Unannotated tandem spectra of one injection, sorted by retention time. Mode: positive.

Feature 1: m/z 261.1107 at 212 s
m/e|I(rel)
81.0701|62
89.0132|30
111.1190|63
132.1006|55
158.0087|33
160.9902|38
167.1328|65
175.0775|46
187.1307|40
202.1324|44
207.1479|40
245.1615|52
251.0880|37
261.1071|999

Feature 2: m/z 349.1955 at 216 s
m/e|I(rel)
83.0523|125
99.0440|113
105.0330|150
136.1090|153
153.0676|113
189.1124|108
225.0478|138
233.0560|103
275.0642|168
293.2220|106
304.0914|120
312.0859|108
332.1404|135
333.1687|110
334.3093|131
347.1509|185
347.1895|231
349.1981|999

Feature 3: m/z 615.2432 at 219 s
m/e|I(rel)
161.0694|66
173.0627|59
268.1537|67
279.1734|59
303.1294|60
333.0918|57
335.1795|82
337.1092|82
357.1762|70
360.1164|61
373.1399|67
475.2367|60
612.2298|58
612.2689|76
612.2953|59
613.2307|58
613.3656|72
615.2382|999

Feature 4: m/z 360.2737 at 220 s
m/e|I(rel)
99.0456|61
128.1066|62
155.0995|53
163.0352|70
163.0767|573
164.0780|104
171.0887|54
174.1498|86
183.0547|61
211.0757|61
241.0627|78
246.1588|212
247.1756|53
297.2056|59
301.1140|61
323.1734|62
325.1902|81
360.2715|999

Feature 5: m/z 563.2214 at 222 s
m/e|I(rel)
125.0876|122
163.1181|110
203.0071|93
221.0861|101
232.1341|90
233.0946|122
265.1069|107
265.1465|95
277.2027|107
337.0599|243
337.1066|999
338.0815|131
338.1056|319
365.1400|147
419.0816|93
431.2366|98
543.2224|110
561.2936|151

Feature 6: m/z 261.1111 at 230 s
m/e|I(rel)
101.0597|479
113.0824|903
119.1480|246
123.1250|780
156.1115|766
164.1550|807
179.1138|602
197.0176|752
199.0729|999
201.1338|411
203.1192|465
206.9309|657
219.1324|328
225.1706|780
242.9329|684
244.1368|712

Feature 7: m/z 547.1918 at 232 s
m/e|I(rel)
107.0892|41
233.0777|108
234.0877|45
335.1864|65
337.0145|51
337.1057|999
338.0398|58
338.1003|244
339.1129|56
415.2583|42
544.3436|44

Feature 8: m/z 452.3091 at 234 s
m/e|I(rel)
143.0963|61
156.0727|133
168.0663|73
173.9772|71
197.0140|48
224.0777|60
244.0772|48
267.0627|56
294.1452|63
309.1411|54
317.1083|67
335.1754|118
406.3094|100
435.2317|95
441.0578|55
450.2586|48
450.3127|66
452.3117|999

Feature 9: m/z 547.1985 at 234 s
m/e|I(rel)
175.0054|41
233.0801|129
337.0276|88
337.1066|999
338.0995|112
545.3451|40

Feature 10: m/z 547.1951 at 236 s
m/e|I(rel)
125.0788|49
216.1056|42
221.1738|60
233.0781|130
244.1750|49
253.0991|47
307.0901|47
327.1517|45
337.0360|70
337.1053|999
338.1040|151
339.0215|43
339.1158|71
352.1219|44
511.3255|42
544.3391|57
545.2757|50
545.3651|58

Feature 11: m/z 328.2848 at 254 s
m/e|I(rel)
86.0876|469
98.0923|366
105.0214|469
105.0683|493
114.1326|999
115.1298|506
171.1539|353
173.1298|451
198.1464|390
214.1279|366
214.1679|536
215.1239|378
222.2200|335
251.1712|426
267.1828|432
293.2084|956
302.7089|335
310.2372|560

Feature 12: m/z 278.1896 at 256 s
m/e|I(rel)
91.0552|392
123.1037|337
135.1235|640
155.0959|248
165.0280|193
169.1013|348
191.0920|193
202.0560|210
203.0890|293
203.1620|364
207.0546|265
225.0526|293
232.2149|293
233.1340|999
251.1865|397
260.1664|204
261.1107|265
261.1516|193

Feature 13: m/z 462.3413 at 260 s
m/e|I(rel)
128.0714|91
128.1109|94
162.0764|140
168.0378|110
219.1333|70
255.1648|78
284.1118|79
301.1718|84
427.3199|84
442.1549|70
444.1808|87
444.2690|112
444.3347|361
445.3236|88
455.7211|72
459.3021|116
460.3198|95
462.3356|999

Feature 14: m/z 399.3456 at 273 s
m/e|I(rel)
131.0909|145
132.0969|151
136.0766|147
196.2080|182
198.2258|218
200.1985|459
201.1992|224
214.2163|300
215.0219|174
215.1536|142
254.2140|199
272.1651|182
272.2274|999
288.1958|170
302.2077|149
379.2251|163
381.2239|161
397.3080|209

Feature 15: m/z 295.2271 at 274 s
m/e|I(rel)
95.0819|218
97.0649|259
97.1027|195
112.0762|168
137.1289|224
139.1117|203
153.0949|189
161.1307|180
171.1218|177
179.1414|183
181.0776|165
183.0674|203
190.1230|180
235.1374|245
276.2130|186
277.1559|239
277.2097|999
279.2051|451

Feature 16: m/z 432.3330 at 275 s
m/e|I(rel)
132.0301|14
132.0668|118
163.0700|20
220.1678|25
253.1484|19
258.2037|32
302.1995|32
395.2243|17
396.2537|15
396.3058|54
397.3210|12
414.3193|302
415.1602|16
415.2615|13
415.3240|111
430.2964|17
430.3376|46
432.3301|999

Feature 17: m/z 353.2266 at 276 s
m/e|I(rel)
130.0571|105
160.1089|149
173.0922|105
203.0711|118
206.1256|120
224.1187|134
233.0826|134
234.2089|107
251.1876|113
261.1848|126
291.1348|149
292.2075|115
306.1512|113
319.2537|143
331.4121|155
351.1831|193
351.2170|357
353.2279|999

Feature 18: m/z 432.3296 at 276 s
m/e|I(rel)
105.0702|56
121.0639|41
148.1135|46
232.2110|42
234.1856|45
248.1996|999
249.1983|102
293.2123|43
306.2113|78
307.1948|45
312.2497|44
414.3263|162
415.3170|68
430.3104|69
430.3462|53
432.3271|450

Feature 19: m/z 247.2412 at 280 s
m/e|I(rel)
121.1000|627
123.1119|916
125.0970|446
135.1126|999
152.9263|124
153.9406|157
165.1547|454
174.1334|669
189.1299|363
220.2137|413
229.1566|281

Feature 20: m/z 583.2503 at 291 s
m/e|I(rel)
267.1548|93
269.1429|114
337.1045|999
337.2379|128
338.1079|119
338.2387|63
581.3001|54

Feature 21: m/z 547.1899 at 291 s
m/e|I(rel)
137.0493|55
192.0615|55
212.0983|61
233.0808|302
234.0814|85
261.1138|83
300.2807|157
336.2301|58
337.1018|999
337.2217|99
338.0657|127
338.1110|259
388.2482|76
427.1766|62
544.3600|51
545.2704|60
545.3577|80
547.1865|54

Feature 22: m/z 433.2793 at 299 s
m/e|I(rel)
108.0663|257
123.1258|221
137.0447|999
141.1268|235
173.1160|275
173.1389|314
190.1204|296
203.1283|239
239.1225|250
250.2156|221
255.1864|275
271.1363|235
292.1849|400
351.1853|300
415.2623|681
416.2706|482
417.1816|325
431.2589|532

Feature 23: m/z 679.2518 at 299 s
m/e|I(rel)
337.1038|572
338.1098|87
365.1346|999
366.0983|44
366.1424|270
367.1429|64

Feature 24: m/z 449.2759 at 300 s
m/e|I(rel)
105.0172|710
137.0341|710
153.0299|788
170.0740|822
201.1416|688
221.1176|743
223.0793|743
237.1097|999
263.2502|733
265.1410|699
274.2391|777
277.2162|943
291.0779|710
291.1931|743
300.2929|788
336.2769|766
447.2010|699
447.2430|965

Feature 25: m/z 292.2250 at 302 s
m/e|I(rel)
93.0731|814
115.0592|580
143.0803|654
161.0810|592
165.1258|555
169.0786|543
175.0902|604
178.0852|604
207.1381|654
209.1467|617
217.1928|802
253.2045|617
257.1602|617
274.1013|629
275.1605|703
276.1991|567
277.2079|802
290.2572|999

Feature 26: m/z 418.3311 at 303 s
m/e|I(rel)
100.0887|193
125.0990|231
145.0907|210
159.0988|210
173.0784|252
175.0403|214
203.1139|217
204.1463|217
204.1797|235
205.1723|242
218.1940|999
262.1761|403
304.2230|691
305.2250|196
330.1194|196
339.1898|210
416.3122|775
418.3309|796

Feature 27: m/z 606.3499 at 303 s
m/e|I(rel)
170.0394|193
204.0251|169
227.0802|177
227.1229|291
290.1138|182
323.2195|250
337.1031|999
365.1342|637
366.1299|218
401.1860|245
401.2219|520
415.2140|220
417.2126|180
452.3132|259
571.3090|414
603.3286|373
603.4019|201
604.3278|449

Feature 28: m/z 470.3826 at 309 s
m/e|I(rel)
95.0923|80
109.0969|154
151.1110|76
170.1186|423
171.1134|74
173.1227|74
181.1715|83
188.1181|449
189.1284|132
259.1253|92
261.0626|102
261.0970|201
261.1238|80
263.1747|76
289.1336|174
468.2496|80
468.7840|84
470.3832|999

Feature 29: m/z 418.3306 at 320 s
m/e|I(rel)
105.0652|77
109.0983|100
125.0822|63
170.0557|67
178.1015|66
209.1246|67
214.1884|69
221.2023|67
224.1241|67
232.0968|63
239.1784|68
244.1703|66
247.0945|65
262.1776|999
263.1440|99
400.3124|69
416.3539|81
418.3354|680

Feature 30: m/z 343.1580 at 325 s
m/e|I(rel)
105.0329|277
107.0379|68
127.1115|83
149.0565|126
150.0633|128
163.0770|999
163.1100|85
164.0821|120
173.1317|78
176.9982|62
187.1008|68
239.0019|120
265.0181|167
279.1611|78
283.0255|401
307.1729|75
308.2809|79
341.3384|83

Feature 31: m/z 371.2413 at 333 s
m/e|I(rel)
115.0899|104
125.0856|91
127.0846|112
127.1116|219
153.9572|107
160.0679|140
163.1123|91
167.1177|93
189.1135|165
190.1289|90
212.2321|90
227.1125|129
301.0859|107
309.1730|96
328.2378|95
369.3131|173
369.3767|170
371.2376|999

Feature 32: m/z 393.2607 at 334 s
m/e|I(rel)
103.0552|105
159.1256|76
181.1240|79
211.1764|102
233.0719|76
238.2053|80
276.1991|109
305.2729|146
308.1899|91
331.2321|76
345.2162|79
359.1914|150
377.2647|91
389.2113|94
391.2013|97
391.2400|151
391.3393|147
393.2628|999

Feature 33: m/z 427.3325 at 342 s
m/e|I(rel)
145.0736|113
160.0613|57
166.0954|60
215.1577|61
241.1363|57
241.1790|66
244.2198|56
253.1353|61
284.2205|58
291.2346|56
300.2058|53
329.2527|71
330.1836|59
357.1218|71
382.2816|52
409.3549|85
425.2898|72
427.3312|999

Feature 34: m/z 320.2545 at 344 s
m/e|I(rel)
131.0836|692
133.0670|999
145.0874|415
150.0638|603
165.1279|277
171.1225|455
181.1121|504
214.2092|475
215.1261|692
249.1272|386
250.0673|583
251.1964|594
255.2322|445
279.2006|583
280.2349|574
283.2318|455
318.2179|643
318.2546|583

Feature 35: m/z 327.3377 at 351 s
m/e|I(rel)
95.0851|120
100.0577|132
100.0750|490
109.1060|90
119.0866|82
143.1106|123
160.0565|118
187.0927|82
202.0981|93
213.1593|125
251.1174|87
290.2302|87
308.2480|218
309.2185|85
310.3215|239
311.3115|231
317.2770|105
327.3413|999

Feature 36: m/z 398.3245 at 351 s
m/e|I(rel)
85.0291|83
85.0670|109
97.1028|94
103.0261|97
107.9910|87
118.9996|95
131.0760|88
138.0506|94
200.1813|97
237.2074|99
237.2321|90
241.1470|127
242.2167|84
339.2148|86
380.3567|84
396.2866|110
396.3220|197
398.3260|999

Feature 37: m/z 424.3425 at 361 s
m/e|I(rel)
85.0243|77
95.0847|40
99.0104|43
105.0669|39
113.1202|42
123.1195|56
129.0655|39
144.0930|48
175.1466|62
279.1929|50
361.2093|53
380.3626|56
401.1665|40
405.2011|50
409.2630|44
422.2310|62
422.3339|71
424.3430|999

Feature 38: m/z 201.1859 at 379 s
m/e|I(rel)
143.0848|869
160.1415|239
170.1059|977
183.1714|999
184.1467|304

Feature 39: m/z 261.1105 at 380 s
m/e|I(rel)
242.0947|51
243.2113|60
245.2212|96
258.8072|33
261.1130|999

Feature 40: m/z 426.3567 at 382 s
m/e|I(rel)
85.0002|24
85.0216|21
111.0563|21
125.1336|23
164.0575|31
173.1409|17
199.1241|17
251.2456|17
291.1947|23
299.2132|18
311.2868|21
350.2813|17
363.2636|20
365.2836|18
367.2812|22
407.3253|33
410.3251|30
426.3557|999

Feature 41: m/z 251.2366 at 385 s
m/e|I(rel)
93.0839|140
97.0569|529
97.0746|118
109.0993|404
111.1034|389
125.0846|316
135.1198|309
153.1345|507
154.1351|404
169.1601|713
181.1611|404
194.1818|367
225.2037|757
225.2282|999
231.2840|132
233.2153|397
235.1342|397
235.1987|639

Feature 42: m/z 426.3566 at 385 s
m/e|I(rel)
85.0300|39
120.0728|25
144.1063|53
149.0580|30
149.1340|26
160.0756|25
164.0623|41
180.9878|35
215.1302|27
255.1631|36
279.2291|63
298.2483|32
329.1946|37
354.2822|34
367.2847|35
407.3439|25
424.1744|34
426.3588|999

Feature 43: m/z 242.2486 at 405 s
m/e|I(rel)
197.2032|174
242.2464|999

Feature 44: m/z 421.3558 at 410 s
m/e|I(rel)
89.0597|100
99.1134|66
100.1159|114
133.0881|233
142.0470|95
177.1136|114
180.9911|139
183.1926|75
199.0077|81
239.1498|999
240.1624|116
272.2535|66
293.1176|87
303.2361|109
419.2447|106
419.3000|65
419.4059|73
421.3608|605

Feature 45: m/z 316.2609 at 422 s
m/e|I(rel)
105.0175|23
106.0385|21
109.0996|16
149.0290|26
149.0616|314
149.1290|18
150.0647|30
178.1157|18
181.1115|16
196.1647|15
199.1487|24
203.1820|20
245.2242|22
255.2371|15
270.2238|15
287.2284|31
297.3048|22
316.2618|999

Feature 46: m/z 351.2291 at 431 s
m/e|I(rel)
91.0507|126
95.0838|115
116.0722|141
126.1033|126
130.0715|117
151.1557|115
199.1020|126
309.2369|249
322.2425|126
331.2559|146
333.1539|139
333.2786|135
334.2942|222
336.2708|164
349.1908|153
349.2234|537
349.2696|999
349.3316|189

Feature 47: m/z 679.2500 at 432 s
m/e|I(rel)
337.1069|489
338.1130|127
365.1360|999
366.1404|221
367.1439|43
677.4833|193

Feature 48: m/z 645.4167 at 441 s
m/e|I(rel)
171.1213|84
175.0997|60
295.2378|49
333.1992|52
337.1030|65
349.2086|68
351.2094|62
359.2278|69
363.2956|47
365.0476|57
365.1354|999
365.1742|249
366.1362|215
415.3200|101
606.4777|61
642.4518|49
643.4423|169
645.4195|544

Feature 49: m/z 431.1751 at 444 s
m/e|I(rel)
121.0768|46
122.0735|52
168.1422|52
175.1014|45
235.1314|56
241.2047|46
269.2061|63
294.2900|51
301.1560|49
303.2309|55
319.2242|357
335.1756|45
356.2982|50
357.3238|61
412.3308|50
429.3626|150
429.3994|82
431.1701|999

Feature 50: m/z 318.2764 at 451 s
m/e|I(rel)
76.0038|108
93.0506|999
93.0769|123
145.1010|184
149.0511|169
150.0663|691
169.1590|277
219.2133|399
280.2392|315
299.2262|269
306.2025|346
312.2938|154
316.3005|254

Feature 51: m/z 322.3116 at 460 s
m/e|I(rel)
94.0669|141
175.1536|58
176.1014|164
208.7643|52
210.1849|158
223.1153|109
226.2076|83
235.2087|138
283.2560|153
294.2591|144
294.6772|52
320.2264|121
320.2777|92
322.3094|999

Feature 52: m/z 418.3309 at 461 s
m/e|I(rel)
97.0999|947
154.1242|791
159.1234|818
163.0954|882
168.0957|921
171.0750|830
180.0935|856
193.0938|778
213.1653|999
279.2215|856
305.2547|791
321.2823|804
381.3554|960
399.3196|791
400.3005|791
401.2708|843
403.3175|908
416.3652|882

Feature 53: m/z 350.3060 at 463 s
m/e|I(rel)
141.1329|74
151.1035|89
177.1729|76
181.1386|112
189.1560|52
193.1696|60
223.1739|52
223.2080|70
247.2499|71
256.2281|48
279.2643|57
290.1817|70
293.2359|52
305.1953|54
307.2045|63
332.2870|61
333.2035|76
350.3072|999

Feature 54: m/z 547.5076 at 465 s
m/e|I(rel)
95.0725|400
142.1474|416
181.0471|820
207.0910|318
213.1256|591
233.0622|318
233.1190|502
247.1235|477
247.2599|351
249.1994|400
335.2194|453
337.1082|624
544.3210|355
544.3851|498
545.3369|856
545.3799|999
545.5078|330
547.5126|836

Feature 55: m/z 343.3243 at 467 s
m/e|I(rel)
97.1015|81
105.0341|176
107.0898|59
163.0754|999
164.0762|164
171.1347|54
237.1811|62
265.2521|113
269.0857|59
269.2863|70
275.1963|55
283.2538|170
283.2729|134
284.2927|414
285.2958|207
324.3197|56
341.2987|54
343.3228|125

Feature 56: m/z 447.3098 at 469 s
m/e|I(rel)
81.0730|155
167.0693|355
173.0991|150
177.0918|274
179.0598|238
205.1754|176
275.2049|397
303.1838|219
303.2277|999
304.2327|290
310.2242|148
427.3712|192
444.3502|326
445.2268|834
445.3060|610
445.3397|468
445.3802|219
445.4221|186

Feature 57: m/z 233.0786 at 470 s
m/e|I(rel)
175.0785|32
233.0803|999

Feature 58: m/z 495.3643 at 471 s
m/e|I(rel)
93.0762|124
147.0969|118
147.1148|118
183.1749|109
212.1352|162
219.1302|109
241.1922|124
277.2218|194
295.2353|265
308.3107|109
323.1344|121
450.3487|113
477.3901|123
492.3376|126
492.3850|136
493.4056|138
493.4466|113
495.3696|999

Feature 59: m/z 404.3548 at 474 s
m/e|I(rel)
83.0817|108
105.0591|115
121.0650|532
163.0778|253
163.1502|103
235.1772|117
248.2051|117
293.2027|155
315.2031|129
322.3061|176
328.2775|131
361.3575|115
386.2394|138
387.2838|122
402.2704|115
402.3000|183
402.4222|138
404.3506|999

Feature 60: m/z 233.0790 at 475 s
m/e|I(rel)
215.1863|86
233.0792|999

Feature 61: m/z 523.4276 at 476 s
m/e|I(rel)
91.0582|137
119.0809|165
151.1129|148
153.1026|143
161.1289|150
177.1292|203
211.2089|188
212.8895|135
221.1444|140
221.1903|156
277.2185|276
295.2286|999
438.3156|173
469.4117|130
504.4215|191
521.3027|155
521.3509|138
521.3933|185

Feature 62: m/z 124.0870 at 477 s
m/e|I(rel)
83.0597|109
124.0891|999

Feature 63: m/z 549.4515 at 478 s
m/e|I(rel)
96.0889|104
107.0902|93
189.1154|180
201.1111|94
237.2059|91
249.2221|152
259.2105|111
269.1324|107
277.2137|999
295.2316|666
296.2256|228
337.1053|215
513.4162|100
530.4152|99
546.4228|100
547.3492|266
547.4028|285
549.4485|160

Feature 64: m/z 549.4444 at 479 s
m/e|I(rel)
149.1354|131
161.1270|135
162.1302|128
173.1218|200
189.1156|333
195.1354|147
236.2020|139
237.2191|259
277.2165|999
278.2204|272
295.1977|275
295.2307|979
337.0943|166
377.3306|129
407.3057|117
547.3888|239
547.4590|120
549.4492|168

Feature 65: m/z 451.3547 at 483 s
m/e|I(rel)
109.0961|164
121.1058|146
137.1151|145
175.1516|186
187.1478|207
189.1722|137
193.1287|164
201.1611|430
203.1794|276
208.1408|137
215.1824|263
279.2254|143
309.2971|141
342.3217|141
393.3498|139
435.3400|166
449.3368|462
451.3497|999

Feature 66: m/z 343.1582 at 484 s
m/e|I(rel)
105.0364|389
125.1342|78
127.1458|62
163.0287|149
163.0777|999
163.1450|81
164.0862|192
189.1104|124
265.2510|140
267.2759|73
277.1700|74
309.1612|74
323.3079|69
341.0010|66
341.2444|190
341.3545|150

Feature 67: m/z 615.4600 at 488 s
m/e|I(rel)
82.0704|40
149.1195|36
201.1564|45
237.2243|37
261.1364|37
317.1691|34
317.2140|51
324.2543|38
335.2161|68
336.2062|37
337.2308|40
408.3273|35
410.3043|40
427.3336|61
612.4051|45
613.3978|144
613.4547|346
615.4573|999

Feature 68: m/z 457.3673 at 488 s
m/e|I(rel)
149.1385|540
155.1093|477
160.1120|522
174.1323|596
177.1176|477
189.1699|660
204.1294|586
205.1839|540
245.2211|596
256.1948|486
258.1617|504
297.2598|614
369.3233|522
439.3527|999
440.3410|898
455.3128|513
455.3505|724
455.4035|898

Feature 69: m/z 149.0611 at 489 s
m/e|I(rel)
105.0202|128
105.0362|191
107.0496|77
149.0611|999

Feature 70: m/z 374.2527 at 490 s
m/e|I(rel)
125.0609|131
149.0109|94
149.0552|196
164.0218|107
165.0237|77
184.1621|112
192.0439|94
218.1019|88
231.1481|101
241.0527|90
276.1199|176
284.2695|105
285.0098|107
313.3321|109
317.2845|80
372.2887|425
372.3213|155
374.2526|999

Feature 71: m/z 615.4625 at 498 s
m/e|I(rel)
125.0874|94
187.1312|104
191.1480|97
196.1334|188
243.2169|119
261.1140|273
267.1329|162
268.1650|178
317.2089|187
319.2070|266
321.2422|144
325.2906|100
335.1857|163
335.2223|122
612.4093|120
613.3608|210
613.4549|990
615.4617|999

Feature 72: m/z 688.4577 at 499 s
m/e|I(rel)
232.1003|80
236.1601|76
245.1532|108
279.2380|79
306.1258|75
337.0451|115
337.1034|999
338.1098|182
374.3392|136
375.3534|108
405.3172|76
433.2039|92
459.3424|72
685.4382|76
685.5034|159
686.4215|81
686.5120|153
688.4655|103

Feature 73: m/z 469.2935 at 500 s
m/e|I(rel)
115.0780|36
157.0778|31
188.1413|34
199.0856|30
239.1723|33
260.2027|33
267.1735|34
294.2448|38
311.2730|40
425.3787|30
449.3557|44
452.3325|34
466.3299|30
467.2746|37
467.3283|87
467.3595|68
467.4472|37
469.2898|999

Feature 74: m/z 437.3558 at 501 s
m/e|I(rel)
95.0508|291
122.0844|262
141.0891|259
152.1194|226
155.1111|217
156.0717|255
161.1378|230
165.1178|217
171.0806|262
233.1541|343
372.3102|239
392.8389|252
419.3581|359
420.3365|262
420.3775|307
421.3366|999
422.3515|417
435.3206|259

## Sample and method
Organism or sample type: Homo sapiens
Mass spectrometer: maXis
Extract: 80% methanol
Material: skin swab
Treatment: decomposition of donor body outdoors
Clinical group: deceased
Method: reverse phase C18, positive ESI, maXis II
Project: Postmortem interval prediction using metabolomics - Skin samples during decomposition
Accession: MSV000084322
